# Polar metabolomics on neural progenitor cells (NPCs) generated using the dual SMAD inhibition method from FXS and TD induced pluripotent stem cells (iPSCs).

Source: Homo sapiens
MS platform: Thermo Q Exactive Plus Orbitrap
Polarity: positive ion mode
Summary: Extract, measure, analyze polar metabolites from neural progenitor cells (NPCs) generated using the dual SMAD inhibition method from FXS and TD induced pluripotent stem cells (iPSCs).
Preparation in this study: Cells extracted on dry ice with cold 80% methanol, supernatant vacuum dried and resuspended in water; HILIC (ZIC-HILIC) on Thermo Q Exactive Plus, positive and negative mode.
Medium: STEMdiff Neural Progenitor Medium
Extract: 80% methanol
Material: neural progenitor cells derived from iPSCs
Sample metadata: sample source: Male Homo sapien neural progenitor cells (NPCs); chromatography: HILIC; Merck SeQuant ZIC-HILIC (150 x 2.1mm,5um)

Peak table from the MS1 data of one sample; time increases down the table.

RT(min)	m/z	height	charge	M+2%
6.33	223.118	9.5e4	-	-
6.33	141.102	8.5e4	-	-
6.33	160.116	8.3e4	-	-
6.33	211.133	7.8e4	-	-
6.33	111.044	7.1e4	-	-
6.33	186.113	5.3e4	-	-
6.33	236.073	4.5e4	-	-
6.35	81.045	6.2e5	-	-
6.35	244.079	4.0e5	-	-
6.35	145.097	2.5e5	-	-
6.35	108.056	1.4e5	-	-
6.35	257.074	1.1e5	-	-
6.35	123.092	9.4e4	-	-
6.35	260.197	6.4e4	-	-
6.35	106.087	5.0e4	-	-
6.35	123.075	4.6e4	-	-
6.35	164.930	3.7e4	-	-
6.38	122.081	3.7e5	-	-
6.38	118.090	2.1e5	-	-
6.38	222.108	2.1e5	-	-
6.38	202.043	1.5e5	-	-
6.38	99.092	1.2e5	-	-
6.38	118.081	9.2e4	-	-
6.38	178.036	8.2e4	-	-
6.38	103.087	7.2e4	-	-
6.38	178.097	7.2e4	-	-
6.38	118.098	6.7e4	-	-
6.38	297.159	5.4e4	-	-
6.38	187.098	5.2e4	-	-
6.38	237.052	5.2e4	-	-
6.38	165.113	5.1e4	-	-
6.38	313.176	5.1e4	-	-
6.40	130.086	3.7e5	-	-
6.40	166.072	2.9e5	-	-
6.40	356.185	2.4e5	-	-
6.40	362.101	2.2e5	-	-
6.40	320.143	1.6e5	-	-
6.40	196.064	1.2e5	-	-
6.40	135.067	1.0e5	-	-
6.40	85.040	8.7e4	-	-
6.40	628.374	6.9e4	-	-
6.40	177.077	5.4e4	-	-
6.40	203.103	5.1e4	-	-
6.40	209.103	4.9e4	-	-
6.40	158.045	4.7e4	-	-
6.40	354.079	4.7e4	-	-
6.42	162.050	5.2e5	-	-
6.42	364.171	2.3e5	-	-
6.42	288.203	1.6e5	-	-
6.42	218.113	1.3e5	-	-
6.42	301.111	1.0e5	-	-
6.42	263.135	1.0e5	-	-
6.42	314.138	9.3e4	-	-
6.42	175.071	8.9e4	-	-
6.42	238.086	8.3e4	-	-
6.42	215.094	8.3e4	-	-
6.42	278.123	8.2e4	-	-
6.42	374.214	7.2e4	-	-
6.42	175.119	6.6e4	-	-
6.42	336.120	6.5e4	-	-
6.42	400.244	6.2e4	-	-
6.42	173.092	6.1e4	-	-
6.42	284.331	5.9e4	-	-
6.42	121.101	5.0e4	-	-
6.45	217.118	2.6e5	-	-
6.45	162.076	1.9e5	-	-
6.45	298.161	1.7e5	-	-
6.45	220.133	1.4e5	-	-
6.45	407.159	1.3e5	-	-
6.45	220.041	9.2e4	-	-
6.45	544.457	7.9e4	-	-
6.45	247.129	7.8e4	-	-
6.45	286.237	6.4e4	-	-
6.45	400.136	6.0e4	-	-
6.45	147.055	5.6e4	-	-
6.45	82.066	5.6e4	-	-
6.45	198.974	5.5e4	-	-
6.45	133.076	5.1e4	-	-
6.45	209.069	4.9e4	-	-
6.45	153.066	4.8e4	-	-
6.45	761.588	4.5e4	-	-
6.45	97.065	4.3e4	-	-
6.47	257.124	2.1e5	-	-
6.47	221.075	1.8e5	-	-
6.47	97.040	1.4e5	-	-
6.47	227.114	1.2e5	-	-
6.47	270.145	1.1e5	-	-
6.47	112.076	8.9e4	-	-
6.47	234.134	8.5e4	-	-
6.50	122.072	6.0e5	-	-
6.50	70.066	5.6e5	-	-
6.50	372.198	1.4e5	-	-
6.50	105.045	8.2e4	-	-
6.50	328.063	7.0e4	-	-
6.50	155.107	6.2e4	-	-
6.50	89.060	5.6e4	-	-
6.50	278.211	5.4e4	-	-
6.52	200.027	1.3e5	-	-
6.54	319.114	4.8e5	-	-
6.54	161.096	1.9e5	-	-
6.54	132.066	1.2e5	-	-
6.54	203.223	1.2e5	-	-
6.57	388.342	2.1e5	-	-
6.57	128.107	1.8e5	-	-
6.57	250.201	1.3e5	-	-
6.57	193.095	1.1e5	-	-
6.57	208.100	1.1e5	-	-
6.57	400.115	1.1e5	-	-
6.59	115.465	5.6e5	-	-
6.59	297.079	3.1e5	-	-
6.59	337.179	2.1e5	-	-
6.61	138.053	4.0e5	-	-
6.61	98.060	3.7e5	-	-
6.61	116.097	3.2e5	-	-
6.61	220.093	3.0e5	-	-
6.61	378.133	1.9e5	-	-
6.61	71.073	1.5e5	-	-
6.64	215.154	4.8e5	-	-
6.64	109.076	4.7e5	-	-
6.64	390.148	4.2e5	-	-
6.64	101.071	2.8e5	-	-
6.64	202.180	2.3e5	-	-
6.64	310.107	2.2e5	-	-
6.64	304.300	1.8e5	-	-
6.64	236.071	1.1e5	-	-
6.66	107.061	6.0e5	-	-
6.66	113.071	3.7e5	-	-
6.66	294.130	2.4e5	-	-
6.66	384.144	2.2e5	-	-
6.66	163.098	1.8e5	-	-
6.66	363.090	1.6e5	-	-
6.66	178.107	1.6e5	-	-
6.66	115.767	1.6e5	-	-
6.68	434.177	2.5e5	-	-
6.68	116.375	2.4e5	-	-
6.68	142.948	1.6e5	-	-
6.71	327.158	5.0e5	-	-
6.71	206.147	2.8e5	-	-
6.71	372.319	2.7e5	-	-
6.71	211.105	2.4e5	-	-
6.71	80.050	2.2e5	-	-
6.71	70.064	1.1e5	-	-
6.73	116.682	5.5e5	-	-
6.73	133.101	1.8e5	-	-
6.76	360.140	1.2e5	-	-
6.78	91.055	6.5e5	-	-
6.78	241.154	5.4e5	-	-
6.78	206.102	2.5e5	-	-
6.78	172.133	2.5e5	-	-
6.78	242.175	1.8e5	-	-
6.78	150.103	1.3e5	-	-
6.78	191.093	9.9e4	-	-
6.80	250.051	5.7e5	-	-
6.80	95.050	3.5e5	-	-
6.80	170.092	2.0e5	-	-
6.80	147.113	2.0e5	-	-
6.80	167.107	1.5e5	-	-
6.80	286.104	1.4e5	-	-
6.80	164.082	1.1e5	-	-
6.80	126.092	1.0e5	-	-
6.80	148.087	1.0e5	-	-
6.80	560.471	9.5e4	-	-
6.80	429.100	8.6e4	-	-
6.80	161.082	8.4e4	-	-
6.83	90.092	5.3e5	-	-
6.83	116.085	2.9e5	-	-
6.83	288.203	2.3e5	-	-
6.83	193.095	1.3e5	-	-
6.83	134.081	1.0e5	-	-
6.83	457.190	9.9e4	-	-
6.83	159.157	9.7e4	-	-
6.83	235.080	9.1e4	-	-
6.83	200.027	8.9e4	-	-
6.83	177.113	7.6e4	-	-
6.83	175.119	6.2e4	-	-
6.85	122.081	6.3e5	-	-
6.85	417.270	1.2e5	-	-
6.85	138.103	1.1e5	-	-
6.85	219.134	9.1e4	-	-
6.85	428.275	8.7e4	-	-
6.85	214.253	8.0e4	-	-
6.85	135.066	7.2e4	-	-
6.85	210.149	6.5e4	-	-
6.85	175.090	6.1e4	-	-
6.87	248.027	1.3e5	-	-
6.87	403.232	1.1e5	-	-
6.87	261.144	8.0e4	-	-
6.87	121.076	6.6e4	-	-
6.87	173.128	6.3e4	-	-
6.87	244.098	6.2e4	-	-
6.87	150.058	6.0e4	-	-
6.87	111.075	4.5e4	-	-
6.90	115.087	1.9e5	-	-
6.90	209.139	1.7e5	-	-
6.90	128.082	1.0e5	-	-
6.90	117.077	1.0e5	-	-
6.90	285.069	8.3e4	-	-
6.90	315.272	8.1e4	-	-
6.90	182.092	7.6e4	-	-
6.90	205.108	6.5e4	-	-
6.92	229.155	3.1e5	-	-
6.92	255.101	2.0e5	-	-
6.92	277.083	9.3e4	-	-
6.92	153.139	9.2e4	-	-
6.92	206.067	8.9e4	-	-
6.92	300.159	7.7e4	-	-
6.92	168.123	5.8e4	-	-
6.92	177.077	4.7e4	-	-
6.94	146.109	3.4e5	-	-
6.94	166.098	1.2e5	-	-
6.94	391.284	1.1e5	-	-
6.94	120.972	9.2e4	-	-
6.94	360.180	8.1e4	-	-
6.94	119.090	8.0e4	-	-
6.94	230.113	7.5e4	-	-
6.94	313.175	6.5e4	-	-
6.94	252.095	5.0e4	-	-
6.94	147.055	4.5e4	-	-
6.97	139.018	2.7e5	-	-
6.97	218.113	2.5e5	-	-
6.97	372.083	2.3e5	-	-
6.97	154.990	8.3e4	-	-
6.97	83.086	8.0e4	-	-
6.97	237.196	7.3e4	-	-
6.97	194.154	6.7e4	-	-
6.97	228.196	6.3e4	-	-
6.97	235.129	5.8e4	-	-
6.97	186.944	5.7e4	-	-
6.97	436.342	4.5e4	-	-
6.99	146.111	6.5e5	-	-
6.99	118.123	6.4e5	-	-
6.99	233.063	3.3e5	-	-
6.99	162.103	1.6e5	-	-
6.99	532.439	9.9e4	-	-
6.99	544.457	8.4e4	-	-
6.99	89.060	6.6e4	-	-
6.99	198.112	6.3e4	-	-
6.99	172.120	6.1e4	-	-
7.02	350.101	6.3e5	-	-
7.02	127.087	5.7e5	-	-
7.02	162.105	4.1e5	-	-
7.02	163.112	3.9e5	-	-
7.02	407.269	2.6e5	1	-
7.02	149.027	2.6e5	-	-
7.02	343.234	1.5e5	-	-
7.02	380.148	7.8e4	-	-
7.02	200.201	7.1e4	-	-
7.04	146.060	1.3e5	-	-
7.04	366.133	1.2e5	-	-
7.04	203.223	1.1e5	-	-
7.04	448.290	8.1e4	-	-
7.04	131.082	7.4e4	-	-
7.06	144.982	3.5e5	-	-
7.06	73.085	1.8e5	-	-
7.06	128.107	1.4e5	-	-
7.06	132.121	1.3e5	-	-
7.06	141.066	1.3e5	-	-
7.06	371.113	1.3e5	-	-
7.06	122.007	1.2e5	-	-
7.06	164.093	1.2e5	-	-
7.06	161.114	8.9e4	-	-
7.06	284.135	8.6e4	-	-
7.06	173.165	7.3e4	-	-
7.06	180.138	6.7e4	-	-
7.06	286.237	6.2e4	-	-
7.06	156.102	6.1e4	-	-
7.06	273.189	5.8e4	-	-
7.06	400.244	5.6e4	-	-
7.09	164.067	6.5e5	1	-
7.09	192.087	2.4e5	-	-
7.09	213.160	8.4e4	-	-
7.09	516.426	8.4e4	-	-
7.09	103.039	8.0e4	-	-
7.09	105.045	7.8e4	-	-
7.09	385.003	6.5e4	-	-
7.09	150.058	5.5e4	-	-
7.09	85.029	5.4e4	-	-
7.09	207.138	4.6e4	-	-
7.11	162.107	3.5e5	-	-
7.11	145.263	1.9e5	-	-
7.11	144.928	1.9e5	-	-
7.11	244.079	1.3e5	-	-
7.11	139.087	1.1e5	-	-
7.11	248.124	9.3e4	-	-
7.11	136.112	7.9e4	-	-
7.11	103.087	7.7e4	-	-
7.11	169.097	7.5e4	-	-
7.11	141.091	6.7e4	-	-
7.11	365.105	6.5e4	-	-
7.11	232.170	6.2e4	-	-
7.11	151.087	5.5e4	-	-
7.11	249.108	5.4e4	-	-
7.11	186.008	5.3e4	-	-
7.11	169.122	4.9e4	-	-
7.13	203.053	4.6e5	-	-
7.13	146.136	2.9e5	-	-
7.13	146.174	1.8e5	-	-
7.13	110.060	9.9e4	-	-
7.13	234.185	9.2e4	-	-
7.13	216.123	7.1e4	-	-
7.13	407.159	6.6e4	-	-
7.13	124.044	5.7e4	-	-
7.13	82.066	5.4e4	-	-
7.13	225.196	5.1e4	-	-
7.16	244.129	4.7e5	1	-
7.16	181.008	2.7e5	-	-
7.16	362.101	2.6e5	-	-
7.16	274.092	1.8e5	-	-
7.16	243.109	1.3e5	-	-
7.16	276.066	1.0e5	-	-
7.16	220.071	9.8e4	-	-
7.16	406.985	9.6e4	-	-
7.16	356.094	7.4e4	-	-
7.16	150.066	6.0e4	-	-
7.16	165.113	5.9e4	-	-
7.16	200.237	5.9e4	-	-
7.16	307.026	5.5e4	-	-
7.16	708.511	5.2e4	-	-
7.16	112.112	5.1e4	-	-
7.18	274.187	1.5e5	-	-
7.18	314.084	1.5e5	-	-
7.18	183.102	1.4e5	-	-
7.18	384.083	1.2e5	-	-
7.18	96.056	9.5e4	-	-
7.18	150.091	7.5e4	-	-
7.18	101.116	7.4e4	-	-
7.18	177.001	7.4e4	-	-
7.18	170.129	4.8e4	-	-
7.18	199.170	4.7e4	-	-
7.20	188.035	3.4e5	-	-
7.20	213.123	3.2e5	1	-
7.20	146.101	2.2e5	-	-
7.20	165.051	1.5e5	-	-
7.20	146.062	1.3e5	-	-
7.20	149.071	8.7e4	-	-
7.20	191.093	7.0e4	-	-
7.20	204.123	6.6e4	-	-
7.20	198.112	6.0e4	-	-
7.20	176.143	5.8e4	-	-
7.20	159.149	5.7e4	-	-
7.20	228.196	5.0e4	-	-
7.23	151.097	1.9e5	-	-
7.23	97.992	1.8e5	-	-
7.23	141.051	1.7e5	-	-
7.23	155.118	7.3e4	-	-
7.23	238.180	7.1e4	-	-
7.23	284.295	5.8e4	-	-
7.23	106.087	5.7e4	-	-
7.23	237.196	5.3e4	-	-
7.25	340.099	1.1e5	-	-
7.25	474.292	1.1e5	-	-
7.25	161.082	6.6e4	-	-
7.25	146.175	6.1e4	-	-
7.25	147.055	6.1e4	-	-
7.25	87.100	4.9e4	-	-
7.28	101.017	2.6e5	-	-
7.28	402.094	2.0e5	-	-
7.28	204.098	1.9e5	-	-
7.28	202.071	1.9e5	-	-
7.28	279.118	1.8e5	-	-
7.28	148.025	1.3e5	-	-
7.28	175.108	7.4e4	-	-
7.28	256.979	7.0e4	-	-
7.28	153.091	6.3e4	-	-
7.28	141.077	5.9e4	-	-
7.28	181.097	4.6e4	-	-
7.30	291.021	3.3e5	-	-
7.30	149.018	1.2e5	-	-
7.30	224.113	8.1e4	-	-
7.30	123.081	4.9e4	-	-
7.32	284.197	2.9e5	-	-
7.32	98.985	2.1e5	-	-
7.32	173.021	1.6e5	-	-
7.32	215.154	1.3e5	-	-
7.32	347.017	1.0e5	-	-
7.32	129.139	9.2e4	-	-
7.32	121.076	9.0e4	-	-
7.32	298.347	8.7e4	-	-
7.32	135.067	7.5e4	-	-
7.32	332.331	7.2e4	-	-
7.32	105.070	6.6e4	-	-
7.32	151.087	5.7e4	-	-
7.32	116.075	4.8e4	-	-
7.35	73.077	6.8e5	-	-
7.35	380.112	5.0e5	1	-
7.35	277.089	4.0e5	-	-
7.35	107.061	4.0e5	-	-
7.35	259.092	3.0e5	-	-
7.35	104.107	3.0e5	-	-
7.35	425.170	2.9e5	-	-
7.35	339.264	2.3e5	-	-
7.35	235.092	2.2e5	-	-
7.35	325.035	1.3e5	-	-
7.35	172.112	1.3e5	-	-
7.35	292.115	1.2e5	-	-
7.35	143.045	1.2e5	-	-
7.35	112.076	9.2e4	-	-
7.35	155.154	8.5e4	-	-
7.35	127.050	8.0e4	-	-
7.35	183.160	7.9e4	-	-
